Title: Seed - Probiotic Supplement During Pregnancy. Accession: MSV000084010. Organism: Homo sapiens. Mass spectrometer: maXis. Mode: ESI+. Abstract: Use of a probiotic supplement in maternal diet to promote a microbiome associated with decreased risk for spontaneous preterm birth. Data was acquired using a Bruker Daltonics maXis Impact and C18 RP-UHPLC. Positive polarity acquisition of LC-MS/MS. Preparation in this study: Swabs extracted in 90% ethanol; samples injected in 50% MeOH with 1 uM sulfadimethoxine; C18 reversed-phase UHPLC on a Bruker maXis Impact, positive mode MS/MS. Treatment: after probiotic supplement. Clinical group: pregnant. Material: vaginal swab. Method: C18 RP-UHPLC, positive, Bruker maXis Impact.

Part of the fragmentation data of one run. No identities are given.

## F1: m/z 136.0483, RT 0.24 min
strong (>30%): 119.035
medium (5-30%): 91.054 92.025 94.039 94.066 109.051
weak (<5%): 65.015 67.031 92.049 107.050 110.036 120.036 121.043

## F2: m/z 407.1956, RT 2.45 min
strong (>30%): 203.103 347.170
medium (5-30%): 70.066 120.081 137.059 177.102 195.015 348.169

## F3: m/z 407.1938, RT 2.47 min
strong (>30%): 203.102 347.168
medium (5-30%): 70.065 120.081 177.101 232.105 348.171 405.255

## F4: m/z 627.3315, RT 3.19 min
strong (>30%): 181.049 567.302 624.033
medium (5-30%): 309.103 477.997 568.306 569.302 625.039
weak (<5%): 129.099 247.104 305.161 325.092 541.999 624.241

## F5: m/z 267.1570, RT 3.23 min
strong (>30%): 267.156
medium (5-30%): 71.049 93.068 114.067 152.071 160.991 252.174 265.143

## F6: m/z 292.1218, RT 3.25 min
strong (>30%): 123.044 135.068 248.165
medium (5-30%): 95.050 119.049 120.082 121.065 136.073 146.060 146.098 147.045 157.068 160.991 192.104 203.072 230.156 249.170
weak (<5%): 71.068 95.085 99.081 105.001 107.049 107.086 119.085 132.011 134.064 148.080 160.074 161.080 165.057 179.000

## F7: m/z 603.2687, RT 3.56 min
strong (>30%): 227.060 245.070 263.081 415.164
medium (5-30%): 416.168
weak (<5%): 209.049 228.063 246.075 264.081 417.168 433.170

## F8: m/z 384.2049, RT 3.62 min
strong (>30%): 384.203
weak (<5%): 107.085 114.064 125.059 149.061 163.112 164.082 225.112 382.229

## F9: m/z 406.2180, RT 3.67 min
strong (>30%): 406.217
weak (<5%): 89.058 133.087 181.051 196.084 233.069 234.088 251.082 277.096 403.203 403.709

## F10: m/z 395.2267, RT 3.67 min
strong (>30%): 89.061 133.087 177.113 393.198
medium (5-30%): 105.033 114.069 120.081 134.088 144.076 149.095 151.110 184.171 265.196 287.153 331.170 332.194 337.195 375.198 379.216 391.195 392.195

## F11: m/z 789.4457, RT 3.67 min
strong (>30%): 789.445
weak (<5%): 129.101 133.085

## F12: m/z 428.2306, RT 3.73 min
strong (>30%): 428.230
medium (5-30%): 105.034 136.062 149.058 179.001 230.069 233.074 249.046
weak (<5%): 106.038 133.067 133.091 145.016 160.993 163.025 207.054 232.066 248.099 267.060 277.094 371.081 425.224 425.727

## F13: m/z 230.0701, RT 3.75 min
strong (>30%): 105.034 160.991 179.002 197.013
medium (5-30%): 77.039 100.991 106.037 117.002 144.080 145.017 145.089 147.984 149.060 160.113 161.994 165.994 215.023
weak (<5%): 93.002 119.002 119.086 158.096 163.028 179.972 180.005 184.004 198.014 199.014

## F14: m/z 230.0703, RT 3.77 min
strong (>30%): 105.034 119.086 145.089 149.060 160.113 160.992 179.002
medium (5-30%): 77.039 93.002 100.991 106.037 117.002 130.065 133.101 144.081 145.017 146.094 147.984 158.099 161.997 165.994 185.107 197.012 202.134 215.024 215.105
weak (<5%): 131.085 143.089 148.989 161.117 162.993 163.029 171.094 180.006 187.114 198.101

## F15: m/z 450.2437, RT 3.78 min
strong (>30%): 450.243
medium (5-30%): 447.238
weak (<5%): 105.070 133.087 149.059 233.080 240.115 419.218 432.242 447.732 448.241

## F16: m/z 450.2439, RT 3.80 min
strong (>30%): 450.244
medium (5-30%): 100.075 156.082 233.074
weak (<5%): 114.067 144.076 149.059 179.001 227.108 240.112 241.146 259.168 447.247

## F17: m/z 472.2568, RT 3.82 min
strong (>30%): 472.257
weak (<5%): 89.058 133.085 167.097 189.044 218.098 233.075 263.126 265.142 267.161 447.735 469.247 469.746 470.251

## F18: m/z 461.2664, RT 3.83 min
strong (>30%): 89.059 133.086 144.076 177.111 233.079 251.163
medium (5-30%): 120.082 124.084 221.140 234.082 249.145 252.167 265.145 305.160 340.185

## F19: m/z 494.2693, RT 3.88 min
strong (>30%): 494.270
weak (<5%): 89.060 107.049 114.070 133.087 144.077 233.076 475.255 491.260 491.761 492.258

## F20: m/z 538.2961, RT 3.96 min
strong (>30%): 538.296
weak (<5%): 89.059 133.087 144.076 177.110 477.245 535.285 535.785 536.286

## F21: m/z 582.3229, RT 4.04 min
strong (>30%): 582.323
weak (<5%): 133.087 579.322 579.814 580.325

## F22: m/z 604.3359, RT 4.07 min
strong (>30%): 604.335
weak (<5%): 133.088 144.077 177.113 601.331 601.824

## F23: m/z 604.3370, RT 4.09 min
strong (>30%): 604.336
medium (5-30%): 89.061 133.086
weak (<5%): 102.067 134.090 146.093 155.099 177.112 277.115 391.211 601.328

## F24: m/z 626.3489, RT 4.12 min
strong (>30%): 623.032 626.348
medium (5-30%): 528.328 541.009 624.034
weak (<5%): 394.977 415.973 456.992 477.991 478.994 529.333 540.007 542.010 559.015 622.033

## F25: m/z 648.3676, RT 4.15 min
strong (>30%): 648.367
weak (<5%): 89.060 133.088 337.104 645.347 645.864 646.369

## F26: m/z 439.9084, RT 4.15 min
strong (>30%): 233.078 437.251 438.259 439.906
medium (5-30%): 107.052 114.068 168.068 184.078 228.103 437.906

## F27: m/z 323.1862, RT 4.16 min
strong (>30%): 323.186
medium (5-30%): 120.080 221.117 249.147 274.121 305.167 307.188 321.168

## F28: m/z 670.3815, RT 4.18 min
strong (>30%): 670.380
weak (<5%): 136.076 144.076 159.091 173.097 667.369 667.889 668.361

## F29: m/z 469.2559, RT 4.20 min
strong (>30%): 467.258 469.254
medium (5-30%): 123.046 198.186 233.069 258.111 277.098 466.298

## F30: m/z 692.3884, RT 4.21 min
strong (>30%): 692.387
weak (<5%): 89.061 120.080 136.076 159.092 186.098 245.114 485.210 689.393

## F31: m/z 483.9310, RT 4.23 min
strong (>30%): 483.930
medium (5-30%): 114.066 133.085 177.114 233.072 467.244 481.208 481.268 481.930 482.253

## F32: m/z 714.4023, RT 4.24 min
strong (>30%): 714.401
medium (5-30%): 133.085 177.114
weak (<5%): 124.078 217.087 711.399

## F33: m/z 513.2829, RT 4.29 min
strong (>30%): 513.279
medium (5-30%): 89.061 114.066 133.085 140.070 144.078 177.116 233.075 240.111 265.141 510.305 511.278 511.607

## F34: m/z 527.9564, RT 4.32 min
strong (>30%): 527.956
medium (5-30%): 197.080 233.076 353.235 525.262 525.296 525.956 526.292

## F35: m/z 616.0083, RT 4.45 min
strong (>30%): 616.007
medium (5-30%): 89.060 133.086 188.101 475.998 540.003 614.004 614.336
weak (<5%): 95.082 115.072 124.084 129.103 393.977 399.164 437.239 455.989 477.989

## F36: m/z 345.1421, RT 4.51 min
strong (>30%): 105.033 223.105
medium (5-30%): 106.035 135.081 163.076 193.098
weak (<5%): 77.041 165.104

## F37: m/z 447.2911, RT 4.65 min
strong (>30%): 447.292
medium (5-30%): 105.033 160.991 163.074 178.999 197.010 239.125 261.107 262.107 277.071 295.082 445.280
weak (<5%): 106.038 164.079 291.163

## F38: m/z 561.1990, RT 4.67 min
strong (>30%): 160.990 261.108 295.085 323.079
medium (5-30%): 179.001 197.012 262.114 277.073 296.085 313.095 323.178 324.083 341.090
weak (<5%): 157.103 161.994 163.076 215.024 219.030 237.045 263.117 278.078 314.094 321.168 325.084 325.199 342.095 399.114 515.192

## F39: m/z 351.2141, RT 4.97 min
strong (>30%): 351.213
medium (5-30%): 297.994 349.200
weak (<5%): 178.094

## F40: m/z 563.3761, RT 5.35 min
strong (>30%): 563.375
medium (5-30%): 561.337
weak (<5%): 195.097 323.181 385.310
